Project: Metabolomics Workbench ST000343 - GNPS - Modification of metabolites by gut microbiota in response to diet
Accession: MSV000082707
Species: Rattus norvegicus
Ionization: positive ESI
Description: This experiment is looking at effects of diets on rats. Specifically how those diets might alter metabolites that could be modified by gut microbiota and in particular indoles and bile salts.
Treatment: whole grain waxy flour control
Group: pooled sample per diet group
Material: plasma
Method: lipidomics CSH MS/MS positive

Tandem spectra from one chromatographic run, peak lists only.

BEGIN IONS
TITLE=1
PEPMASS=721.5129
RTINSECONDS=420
59.0598 100
451.0964 22
663.4442 16
45.0508 16
89.0566 10
55.9916 10
60.0642 8
89.0756 7
463.2803 7
407.6596 7
344.2148 7
373.1544 6
416.6737 6
292.1746 6
358.6625 6
639.1385 6
197.1878 6
191.7821 6
END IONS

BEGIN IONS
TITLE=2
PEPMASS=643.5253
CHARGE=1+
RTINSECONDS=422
643.5314 100
302.3362 37
133.0530 18
137.9477 17
53.0568 12
521.9538 12
164.1492 12
416.3101 12
625.5175 12
359.4233 11
404.1875 11
455.3811 11
374.8129 11
204.1732 11
150.8320 11
455.1912 10
598.2461 10
520.1706 10
END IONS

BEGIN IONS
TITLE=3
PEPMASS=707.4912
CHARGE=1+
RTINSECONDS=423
45.0463 100
607.3677 39
390.1997 24
176.1042 21
266.2786 18
365.2046 15
439.2116 14
82.0173 13
431.4590 12
521.4002 11
458.3773 11
273.3144 11
528.3117 9
390.2462 9
521.4381 9
273.3405 9
427.7238 9
217.9478 8
END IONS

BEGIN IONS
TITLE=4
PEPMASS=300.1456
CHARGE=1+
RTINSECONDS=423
106.0689 100
45.0359 97
93.0576 56
180.0223 39
93.0838 31
115.0515 28
108.0796 27
108.9909 22
244.1375 17
91.8791 15
137.0009 15
288.9440 15
297.0354 14
182.0391 13
131.9827 13
137.0401 12
86.1093 11
END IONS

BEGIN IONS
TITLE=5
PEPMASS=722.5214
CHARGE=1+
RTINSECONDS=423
59.0616 100
663.4261 36
607.3956 26
60.0827 23
607.3600 20
499.9734 13
686.5565 13
491.6855 11
169.1025 11
281.8120 11
52.0669 11
398.7042 11
461.3729 11
406.6769 10
340.2810 10
610.0007 10
352.9420 10
82.0488 10
END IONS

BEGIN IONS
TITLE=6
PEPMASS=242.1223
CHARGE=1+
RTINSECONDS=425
106.0632 100
182.0556 25
178.0775 23
106.0941 22
202.8305 9
233.8808 9
45.9177 8
236.2432 7
93.0558 7
239.2277 7
107.0668 7
82.0546 7
192.1008 7
END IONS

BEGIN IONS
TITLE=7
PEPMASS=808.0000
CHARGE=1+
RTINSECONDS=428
563.4482 100
184.0638 54
459.9942 34
563.5333 21
758.4526 20
708.7073 18
465.7177 14
563.7452 14
394.1809 13
181.1256 12
533.0359 12
351.0322 12
386.1594 11
568.6073 11
631.6387 11
470.2584 11
563.6737 11
604.0975 11
END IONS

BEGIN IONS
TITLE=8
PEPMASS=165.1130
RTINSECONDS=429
42.0337 100
42.0546 21
107.0548 17
80.0524 15
107.1142 11
107.0861 8
80.0935 7
END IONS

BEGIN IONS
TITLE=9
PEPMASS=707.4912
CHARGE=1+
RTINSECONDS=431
45.0452 100
663.4197 20
107.9762 18
45.0720 16
551.3300 15
664.4475 13
316.8977 13
607.4041 12
590.3466 11
276.7831 10
549.6285 9
663.5193 8
129.1075 7
693.5270 7
123.1298 6
369.6891 6
169.1318 6
415.9115 6
END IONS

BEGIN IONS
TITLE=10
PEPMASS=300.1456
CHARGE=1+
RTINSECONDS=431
106.0631 100
93.0583 30
300.1446 16
164.1083 12
147.0349 7
78.0302 6
118.0195 5
108.9761 5
END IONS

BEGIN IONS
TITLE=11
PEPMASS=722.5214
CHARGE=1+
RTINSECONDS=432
371.9727 100
60.0807 31
59.0642 25
663.4493 18
372.0478 15
639.5855 15
406.8429 14
47.0665 10
59.0894 7
352.9314 6
565.3926 6
369.1595 6
407.7990 6
287.0442 6
97.9216 5
409.7735 5
171.2178 5
44.0683 5
END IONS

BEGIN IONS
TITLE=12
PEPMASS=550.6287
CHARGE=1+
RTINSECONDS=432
550.6323 100
439.1992 31
103.0344 23
404.6942 21
516.2147 21
103.0166 20
516.2873 16
353.7257 12
324.8897 9
411.7404 9
182.1938 9
439.2726 8
484.9835 8
292.1468 7
252.2016 7
257.1321 7
65.9588 7
189.8159 7
END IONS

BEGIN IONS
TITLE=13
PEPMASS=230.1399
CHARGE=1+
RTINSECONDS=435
42.0362 100
99.0595 81
172.0891 81
212.0957 80
149.0844 46
99.0907 32
43.0224 26
132.0737 25
94.1318 25
42.0597 23
189.1047 22
107.0690 21
57.0722 21
154.1150 14
57.9990 13
98.9818 13
161.1236 12
142.0392 12
END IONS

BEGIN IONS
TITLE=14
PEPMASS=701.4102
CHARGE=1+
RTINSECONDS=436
701.4031 100
574.3875 17
399.7168 15
369.1154 14
152.8054 12
328.9235 12
323.1774 12
468.9017 11
339.6668 11
352.1441 10
674.1821 10
290.7727 10
335.7086 10
394.1355 10
135.8309 10
414.1221 10
620.2432 10
43.0158 10
END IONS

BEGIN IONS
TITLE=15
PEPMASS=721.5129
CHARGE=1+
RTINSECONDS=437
59.0616 100
339.0107 13
663.4066 12
258.0275 7
607.3956 7
371.8363 7
389.1653 6
632.6362 5
230.0160 5
712.0746 5
221.2758 5
121.9140 5
437.3849 4
305.2485 4
END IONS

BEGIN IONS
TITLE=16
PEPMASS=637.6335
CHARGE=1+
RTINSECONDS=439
327.3423 100
45.0453 87
309.3271 58
89.0593 39
466.6952 35
593.5976 34
133.0735 32
327.3929 29
619.1623 24
211.1662 23
593.7381 22
565.9523 22
380.1772 20
310.3174 16
429.8138 16
66.9607 16
520.1050 15
185.8090 15
END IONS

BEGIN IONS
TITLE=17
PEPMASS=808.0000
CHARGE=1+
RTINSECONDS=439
807.9988 100
384.2536 16
557.9095 15
613.9433 10
133.9628 6
340.3333 6
472.3909 5
367.3187 5
531.0212 5
514.7623 5
179.9987 5
317.6657 5
283.7646 4
633.8339 4
207.1123 4
576.1232 4
327.8091 4
664.5509 4
END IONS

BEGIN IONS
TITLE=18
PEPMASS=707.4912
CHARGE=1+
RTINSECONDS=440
45.0451 100
233.7599 8
663.4352 7
394.2119 6
END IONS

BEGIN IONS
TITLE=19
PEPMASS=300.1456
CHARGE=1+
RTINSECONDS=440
106.0627 100
300.1412 33
93.0572 30
224.0509 20
181.1195 16
162.0853 16
118.9925 11
182.0112 7
106.1356 7
78.9763 7
162.1329 7
62.9016 6
143.0875 5
107.0898 4
END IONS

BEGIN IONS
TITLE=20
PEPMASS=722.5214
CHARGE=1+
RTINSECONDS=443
59.0594 100
663.4557 95
580.9716 67
60.0796 60
551.3487 42
607.4999 24
436.2203 22
591.6577 20
319.6549 20
698.5580 17
607.4018 16
529.7911 16
231.7880 15
663.3690 15
139.1514 14
540.3774 14
551.4509 13
607.1156 13
END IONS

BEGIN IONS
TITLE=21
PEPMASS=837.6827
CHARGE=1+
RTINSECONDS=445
837.6862 100
778.6029 77
654.6163 30
391.2201 13
778.7147 7
779.6034 6
394.8653 6
435.7881 6
391.3036 6
822.3683 6
119.9122 5
146.9906 5
184.0879 5
655.6688 4
656.9916 4
526.8448 4
832.1005 4
823.4409 4
END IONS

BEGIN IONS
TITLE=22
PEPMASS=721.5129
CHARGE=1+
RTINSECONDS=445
59.0582 100
344.3956 11
215.9422 6
304.0854 6
667.4119 6
342.8494 6
125.0800 6
85.9067 5
445.4707 5
171.2143 5
218.9477 5
500.9908 5
495.9994 5
517.3186 5
307.7625 5
625.5893 5
197.9899 5
76.9280 5
END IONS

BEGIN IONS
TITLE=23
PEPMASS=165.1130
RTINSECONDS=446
42.0357 100
66.0343 23
71.8727 12
44.4735 10
155.7093 9
56.4727 9
120.3526 9
159.4097 9
125.6349 8
98.0980 8
92.5135 8
155.2151 8
40.7803 8
END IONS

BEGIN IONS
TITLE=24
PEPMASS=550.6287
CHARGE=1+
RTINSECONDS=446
349.1723 100
113.0130 89
469.4746 88
204.9608 86
491.0107 80
434.5190 76
478.3136 75
482.7724 75
76.1008 73
235.8178 72
432.7851 71
335.7196 70
400.9263 69
167.9626 65
403.0690 64
334.8441 64
END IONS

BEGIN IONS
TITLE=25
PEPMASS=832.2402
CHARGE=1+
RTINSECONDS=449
355.0670 100
281.0564 47
221.0753 36
832.2393 25
369.1232 23
415.0455 21
207.0418 19
728.9860 13
503.1112 13
45.0424 12
429.0859 12
170.1367 11
356.8894 11
326.9620 11
649.4139 9
400.9835 9
253.2238 9
45.0618 8
END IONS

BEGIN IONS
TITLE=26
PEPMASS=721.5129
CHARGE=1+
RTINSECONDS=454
59.0616 100
144.1277 11
529.3156 10
216.9194 6
76.0491 6
487.3478 6
646.1345 6
120.9998 5
358.3418 5
670.5394 5
551.3693 5
604.0980 5
472.3789 5
504.6982 4
91.0773 4
500.9500 4
414.9871 4
END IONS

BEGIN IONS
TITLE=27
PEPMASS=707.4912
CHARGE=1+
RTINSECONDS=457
45.0450 100
580.4755 12
193.0499 12
104.0152 10
607.3921 10
292.2137 10
551.3578 10
663.4427 9
484.2441 9
311.3310 8
484.1746 8
376.7348 8
78.1114 8
621.1145 8
99.0441 6
377.7394 6
170.1942 6
278.1207 6
END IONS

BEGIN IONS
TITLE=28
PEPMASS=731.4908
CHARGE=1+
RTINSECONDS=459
69.0456 100
296.0952 20
77.1018 18
265.2549 14
182.9698 13
577.7119 13
611.9402 13
429.2777 12
211.0075 12
552.2620 12
236.9419 12
288.9529 11
663.4703 11
655.0638 11
221.7630 11
372.1561 11
418.0109 11
519.9215 11
END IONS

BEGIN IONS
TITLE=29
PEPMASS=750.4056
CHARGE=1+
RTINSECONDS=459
709.3708 100
429.1707 20
709.4877 13
743.1680 13
494.3803 11
275.9220 10
397.1417 9
672.6750 8
459.1518 8
285.7594 8
62.9431 8
710.3707 7
514.1273 7
191.8709 7
282.0912 7
295.8741 7
210.1660 7
339.3155 7
END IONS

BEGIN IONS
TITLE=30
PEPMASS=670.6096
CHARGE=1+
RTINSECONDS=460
670.6075 100
311.1388 13
456.4214 9
668.8370 8
536.4862 7
659.9114 6
77.0944 5
554.5321 5
424.4600 5
143.1777 4
115.0062 4
657.0499 4
456.5216 4
630.8438 4
64.9504 4
219.0118 4
172.8575 4
458.3399 4
END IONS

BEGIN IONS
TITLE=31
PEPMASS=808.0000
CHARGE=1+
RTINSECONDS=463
807.9917 100
669.4246 27
184.0739 22
360.1100 15
440.0053 14
145.1139 13
682.5134 12
549.5252 11
561.5607 11
291.9598 11
325.0158 10
138.0420 10
61.8931 9
625.2988 9
755.7305 9
118.9944 9
119.8548 9
772.6583 9
END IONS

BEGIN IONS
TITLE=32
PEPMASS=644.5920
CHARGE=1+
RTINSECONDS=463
70.0446 100
271.0426 66
84.9783 24
559.5067 22
265.3204 22
364.6591 21
149.9512 19
617.8120 19
388.8258 19
395.7332 19
521.7168 18
156.1850 18
337.6508 18
332.7989 17
513.8101 17
637.5122 17
315.1438 16
112.9214 16
END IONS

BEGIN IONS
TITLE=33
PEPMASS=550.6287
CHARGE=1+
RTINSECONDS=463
400.8619 100
380.2555 100
381.1198 88
45.0305 70
387.7864 65
501.0294 64
298.3367 62
522.2804 61
285.9720 61
357.7924 60
176.0207 60
138.1635 60
311.9159 57
169.1238 57
199.0343 56
127.8379 56
56.9108 55
240.2413 55
END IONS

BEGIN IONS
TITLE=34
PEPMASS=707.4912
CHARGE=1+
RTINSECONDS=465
45.0462 100
59.0593 15
45.0741 11
495.2758 9
661.2825 9
607.3998 8
615.6773 8
663.4546 6
225.7936 6
246.0274 6
202.1934 6
139.8241 5
127.1448 5
306.7479 5
177.8022 5
409.8020 5
562.0919 4
599.7718 4
END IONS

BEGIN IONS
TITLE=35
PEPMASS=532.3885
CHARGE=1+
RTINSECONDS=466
94.9043 100
89.0583 19
117.0721 16
399.2882 14
117.0870 12
484.3134 11
97.1053 8
45.0352 8
368.7291 7
188.9935 7
473.8907 6
93.0611 6
321.2333 6
81.9292 5
477.8502 5
276.0938 5
120.8844 5
278.8939 5
END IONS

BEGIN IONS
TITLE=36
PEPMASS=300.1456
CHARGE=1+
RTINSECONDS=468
106.0650 100
93.0554 38
108.9785 19
172.1234 14
180.0302 13
252.0830 13
282.1511 10
78.0361 10
93.0879 7
96.0773 7
234.1120 6
106.1185 5
147.0184 5
219.9537 5
94.1226 5
END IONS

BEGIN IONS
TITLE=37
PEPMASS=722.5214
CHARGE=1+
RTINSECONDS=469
59.0608 100
607.3943 87
234.2012 42
488.8248 37
294.8726 25
60.0636 19
485.0332 17
60.0858 17
184.0662 16
498.3578 13
139.1648 12
637.0765 11
397.9068 10
666.9807 10
564.6562 10
68.0846 10
160.0326 10
175.9132 9
END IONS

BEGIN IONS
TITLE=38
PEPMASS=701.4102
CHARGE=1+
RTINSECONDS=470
701.3997 100
93.0674 79
54.9862 31
286.2061 23
645.4752 22
519.7324 17
569.2070 14
174.2192 12
319.7369 11
204.8290 11
61.0258 11
49.9290 11
418.2926 11
388.3958 10
560.0093 10
474.9155 10
405.4468 10
341.3937 10
END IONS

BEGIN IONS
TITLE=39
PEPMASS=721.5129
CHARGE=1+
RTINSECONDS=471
59.0615 100
42.0360 11
453.9776 7
530.7574 7
706.3466 5
120.9362 5
595.2072 5
260.9878 4
END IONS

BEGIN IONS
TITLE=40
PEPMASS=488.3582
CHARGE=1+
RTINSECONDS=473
45.0360 100
45.0544 49
180.0112 29
121.0593 28
177.1112 27
359.2064 21
475.2473 20
133.0800 19
477.9786 17
422.2124 14
325.7740 11
57.0757 11
320.2407 11
276.2859 10
349.9266 10
228.8414 10
80.0780 10
359.3807 10
END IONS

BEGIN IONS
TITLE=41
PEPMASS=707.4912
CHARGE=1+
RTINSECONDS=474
45.0437 100
661.4133 19
484.7911 12
607.3688 11
232.2364 10
402.1235 7
548.0323 7
167.0692 7
209.0862 6
59.0450 6
610.0574 6
395.2303 6
521.1410 6
169.9623 6
360.9733 6
484.8354 5
59.0711 5
303.9154 5
END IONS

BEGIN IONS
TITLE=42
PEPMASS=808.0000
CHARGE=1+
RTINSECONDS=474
505.9121 100
352.9095 83
360.0128 76
350.0347 76
137.0587 75
231.9979 75
571.4332 71
193.8078 71
251.2807 70
762.2368 69
136.0652 69
786.1614 69
435.6570 64
548.2341 63
286.1774 63
183.9815 63
52.9357 63
233.8652 63
END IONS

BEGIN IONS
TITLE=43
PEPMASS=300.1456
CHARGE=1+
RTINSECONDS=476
106.0660 100
180.0239 21
282.1349 21
93.0605 9
106.1224 9
81.0679 8
59.0366 7
43.0579 7
180.0549 6
282.1811 6
87.0653 6
270.0898 6
158.1196 5
108.9752 4
END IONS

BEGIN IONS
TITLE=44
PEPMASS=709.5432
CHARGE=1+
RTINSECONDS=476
709.5445 100
341.1923 29
663.6041 11
259.2445 11
45.0653 11
148.9531 10
45.0430 10
634.6883 9
578.6624 9
524.8311 9
622.6183 9
231.2719 9
678.6465 9
117.0793 9
678.3922 8
598.2809 8
119.0703 8
454.1925 8
END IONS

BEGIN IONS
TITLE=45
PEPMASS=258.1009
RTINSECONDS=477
106.0638 100
80.0502 45
258.1002 34
183.0787 34
77.0344 30
42.0354 25
186.0612 18
196.0676 13
118.0633 12
66.9373 12
93.0556 12
146.0020 11
243.1255 11
END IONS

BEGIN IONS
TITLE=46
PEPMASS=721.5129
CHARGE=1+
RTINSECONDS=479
59.0581 100
99.1121 37
280.2797 19
184.0710 16
59.0886 15
663.4560 13
664.5544 11
129.9113 11
138.1032 10
184.1138 9
52.9815 8
246.1623 8
440.0679 8
577.9656 8
550.7791 8
580.5829 7
103.0635 7
276.8867 7
END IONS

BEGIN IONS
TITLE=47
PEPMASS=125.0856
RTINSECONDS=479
42.0363 100
42.0564 14
43.4109 11
42.0741 11
115.8828 9
89.1793 8
53.8632 8
55.4699 8
77.4277 8
46.8210 7
END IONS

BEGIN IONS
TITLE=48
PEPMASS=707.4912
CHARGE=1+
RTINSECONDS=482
45.0459 100
382.3994 19
707.4877 15
607.3772 14
370.3374 14
644.6399 12
45.0710 12
618.2992 11
196.9891 10
663.4553 8
55.0504 8
295.0780 7
287.6852 7
387.2713 7
366.3833 6
698.7078 6
202.8934 6
115.0989 6
END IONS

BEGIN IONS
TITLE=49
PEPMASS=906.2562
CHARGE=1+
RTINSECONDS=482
429.0895 100
355.0671 97
281.0515 94
906.2531 50
244.1913 28
339.0354 27
266.9932 26
355.1234 23
295.1084 17
341.0129 16
324.9967 15
324.3077 15
403.0222 14
242.1234 13
89.0573 12
427.0426 12
589.4637 11
355.3070 11
END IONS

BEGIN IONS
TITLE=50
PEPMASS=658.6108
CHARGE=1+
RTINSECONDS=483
292.7846 100
111.0071 99
525.5298 93
435.7767 89
255.1026 85
548.2795 82
522.4269 82
529.3026 82
312.1719 77
494.7089 77
526.2693 77
88.9354 72
199.9507 72
89.8641 71
221.0455 68
137.1461 67
249.0635 66
278.2169 66
END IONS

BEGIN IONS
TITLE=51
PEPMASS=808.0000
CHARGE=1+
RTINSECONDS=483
808.0080 100
414.2854 15
477.5429 13
269.1424 11
332.1081 11
216.2244 10
645.0331 10
394.9268 10
175.0160 10
313.2333 10
394.8424 9
709.2111 9
375.3327 9
525.1050 9
353.0714 9
590.9985 8
195.7735 8
425.2886 8
END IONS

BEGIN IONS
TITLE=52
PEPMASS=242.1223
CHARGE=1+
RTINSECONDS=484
106.0659 100
93.0535 35
148.0175 26
167.0753 20
93.0826 11
201.1114 11
56.0541 10
89.0450 8
110.9950 8
106.1159 8
78.9800 8
198.8557 7
176.0206 7
167.1208 7
226.2681 7
56.0713 7
END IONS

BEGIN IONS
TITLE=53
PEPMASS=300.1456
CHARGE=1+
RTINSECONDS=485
93.0601 100
300.1488 97
106.0650 79
90.9663 60
222.0381 57
169.0574 33
78.0346 30
173.0923 30
173.1462 29
56.0460 29
285.1096 27
162.0737 22
285.1837 21
45.0359 20
222.0726 19
59.9890 19
152.0660 18
87.0640 18
END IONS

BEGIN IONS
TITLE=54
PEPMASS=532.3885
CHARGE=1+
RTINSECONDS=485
89.0651 100
121.0597 83
100.1137 38
247.2911 21
45.0350 16
64.0688 15
442.5151 14
495.9876 13
334.8529 13
51.0061 12
143.0064 11
202.2401 11
260.9133 11
174.8271 11
267.8158 11
343.7868 11
450.8518 11
133.1147 11
END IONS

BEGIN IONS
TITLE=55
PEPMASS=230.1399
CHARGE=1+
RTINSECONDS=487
109.0777 100
149.0727 70
186.1840 59
84.0903 57
177.0517 51
105.0382 50
71.0109 46
57.0680 44
159.1030 43
42.9545 43
102.9876 42
230.1368 40
END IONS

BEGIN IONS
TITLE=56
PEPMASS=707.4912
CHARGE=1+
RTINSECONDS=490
45.0451 100
383.2631 27
663.4420 16
273.2005 12
672.0229 12
551.3448 10
586.6917 10
45.0730 9
329.9099 9
191.8839 9
523.4648 8
468.2189 8
98.0583 8
101.9642 8
602.6454 8
189.0887 8
518.4436 8
523.5593 7
END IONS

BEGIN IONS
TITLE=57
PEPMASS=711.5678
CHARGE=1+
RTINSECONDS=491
711.5645 100
343.2271 61
359.4247 12
325.2132 10
325.3494 8
221.1403 7
383.3876 7
478.3528 6
525.4903 6
310.8946 6
139.0363 5
203.2049 5
239.9035 5
336.7196 5
692.9228 5
490.0186 5
569.7841 5
481.3475 5
END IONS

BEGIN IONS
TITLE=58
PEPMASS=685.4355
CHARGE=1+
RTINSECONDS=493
685.4380 100
45.0315 13
403.4413 8
72.0927 6
45.0425 5
522.1902 5
258.7843 4
290.3023 4
312.0296 4
557.2827 4
539.2332 4
353.8810 3
638.2671 3
126.9758 3
427.7205 3
318.1168 3
499.2930 3
185.9732 3
END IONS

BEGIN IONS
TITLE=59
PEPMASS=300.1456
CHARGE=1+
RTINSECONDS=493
106.0631 100
270.0938 24
45.0342 14
147.0306 13
258.2046 9
57.0773 9
215.1612 7
92.0450 6
121.1124 6
270.2459 6
232.0362 6
137.0157 5
210.0813 4
END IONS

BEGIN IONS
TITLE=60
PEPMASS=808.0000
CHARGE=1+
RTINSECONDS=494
807.9917 100
60.0789 20
273.9207 11
88.9688 10
384.6591 7
616.7565 6
722.1949 6
239.0055 6
85.0623 6
468.8026 5
356.1161 5
624.3544 5
369.0271 5
507.4891 5
576.9095 5
544.0857 5
272.2406 4
48.9355 4
END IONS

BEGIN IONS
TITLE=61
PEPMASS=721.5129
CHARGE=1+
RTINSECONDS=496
59.0587 100
397.2648 48
318.3930 14
455.7115 13
236.7728 13
328.2740 13
550.8060 10
639.4152 10
398.4459 8
142.9162 8
259.8199 8
646.6537 8
295.3458 7
565.1882 7
582.3449 7
372.3902 7
273.0198 7
388.7654 7
END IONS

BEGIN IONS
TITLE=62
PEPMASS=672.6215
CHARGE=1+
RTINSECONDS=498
672.6210 100
211.1486 11
161.9922 10
371.1462 8
300.2747 8
429.1882 6
109.0931 5
334.9220 5
590.6213 4
589.3619 4
445.3193 3
581.3765 3
203.9078 3
218.1250 3
632.8945 3
428.0178 3
526.4520 3
551.9342 3
END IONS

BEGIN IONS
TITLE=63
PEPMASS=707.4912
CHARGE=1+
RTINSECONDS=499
45.0448 100
485.1558 7
481.3975 7
663.4318 7
568.1821 7
93.0812 7
155.8727 6
347.7488 6
569.1751 6
551.7899 6
151.0533 6
226.7954 5
607.6942 5
676.1346 5
547.3434 5
44.0569 5
183.0839 5
621.3790 5
END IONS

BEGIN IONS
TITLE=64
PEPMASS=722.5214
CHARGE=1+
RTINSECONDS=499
60.0555 100
59.0592 83
60.0732 27
308.0753 25
645.6066 22
663.4484 22
522.9260 18
68.0160 16
156.1144 15
551.3314 15
692.4536 14
595.3906 13
57.0238 13
524.9107 12
330.0699 12
608.0361 11
644.1578 11
525.3977 11
END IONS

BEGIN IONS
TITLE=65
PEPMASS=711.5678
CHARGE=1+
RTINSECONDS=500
711.5701 100
242.2641 27
229.7543 16
352.7048 11
622.2639 9
269.1703 8
357.9336 8
481.1700 8
343.2442 7
482.7336 7
443.7379 7
46.9844 6
574.2973 6
196.8034 6
186.8675 6
296.8765 6
518.5861 6
519.4366 6
END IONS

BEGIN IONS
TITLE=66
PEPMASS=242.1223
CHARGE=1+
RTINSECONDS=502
106.0667 100
66.0291 32
120.0823 30
168.0436 27
184.0864 27
77.0340 18
80.0447 16
167.1954 14
106.0999 14
120.1048 14
117.0714 12
228.8764 11
233.9988 10
80.0672 9
159.8432 7
95.8920 7
140.8652 7
END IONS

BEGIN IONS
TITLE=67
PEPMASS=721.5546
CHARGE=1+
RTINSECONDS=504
397.2710 100
59.0598 80
113.9616 6
570.6811 5
397.4077 5
134.9088 5
262.9253 4
551.3874 4
END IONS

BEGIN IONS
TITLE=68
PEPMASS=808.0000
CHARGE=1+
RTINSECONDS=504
807.9900 100
560.4399 11
66.9327 9
632.5040 8
110.0319 7
378.2499 7
611.3593 6
212.0687 5
519.3850 5
313.3196 5
476.3571 5
646.1272 5
184.2270 5
445.4339 5
172.9860 5
223.1910 5
307.1063 5
803.5193 5
END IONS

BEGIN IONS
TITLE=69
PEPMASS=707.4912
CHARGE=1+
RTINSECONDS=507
45.0463 100
420.4103 26
607.4175 22
185.0739 12
70.9332 8
171.0194 8
100.0931 7
670.9967 7
543.6442 7
124.0156 7
493.6996 7
607.4843 7
607.6357 6
490.2851 6
305.2281 6
473.8404 6
378.7711 6
615.6302 6
END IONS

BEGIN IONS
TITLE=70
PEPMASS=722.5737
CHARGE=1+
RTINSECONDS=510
722.5745 100
60.0831 33
398.2871 31
59.0610 27
397.2805 21
663.4395 16
545.1822 13
663.5106 11
607.3792 9
398.3820 9
291.3308 9
551.3173 9
195.7816 8
396.2707 8
704.4454 7
398.9034 7
211.2341 6
707.4550 6
END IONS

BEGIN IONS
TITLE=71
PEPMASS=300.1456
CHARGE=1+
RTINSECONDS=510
106.0648 100
300.1463 21
93.0551 17
81.0710 6
147.0806 6
282.1247 5
92.9854 4
256.1609 4
45.0336 4
108.9764 4
END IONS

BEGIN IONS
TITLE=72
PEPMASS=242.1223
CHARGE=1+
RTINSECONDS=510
106.0641 100
96.9523 33
201.0988 30
71.0981 26
162.0885 14
145.1157 13
186.0774 10
106.1003 9
86.9766 8
185.8875 8
203.0982 8
164.0317 7
END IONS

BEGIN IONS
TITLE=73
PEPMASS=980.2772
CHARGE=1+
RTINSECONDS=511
878.4859 100
281.0485 65
221.0864 46
281.0837 20
430.0758 20
429.0592 19
980.2739 19
888.3497 19
355.0775 18
878.6370 17
229.2202 17
505.9616 16
503.1110 15
221.1394 13
295.1203 12
282.0512 12
809.0493 11
281.2431 9
END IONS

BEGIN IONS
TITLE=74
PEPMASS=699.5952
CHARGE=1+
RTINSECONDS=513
105.0013 100
57.0744 97
123.0066 25
177.0136 22
239.2009 15
83.0852 15
107.0146 13
69.0719 12
209.0500 12
359.8927 12
522.6759 11
119.9814 11
283.7483 11
491.7872 9
97.1183 9
429.3054 8
132.9012 8
123.0646 8
END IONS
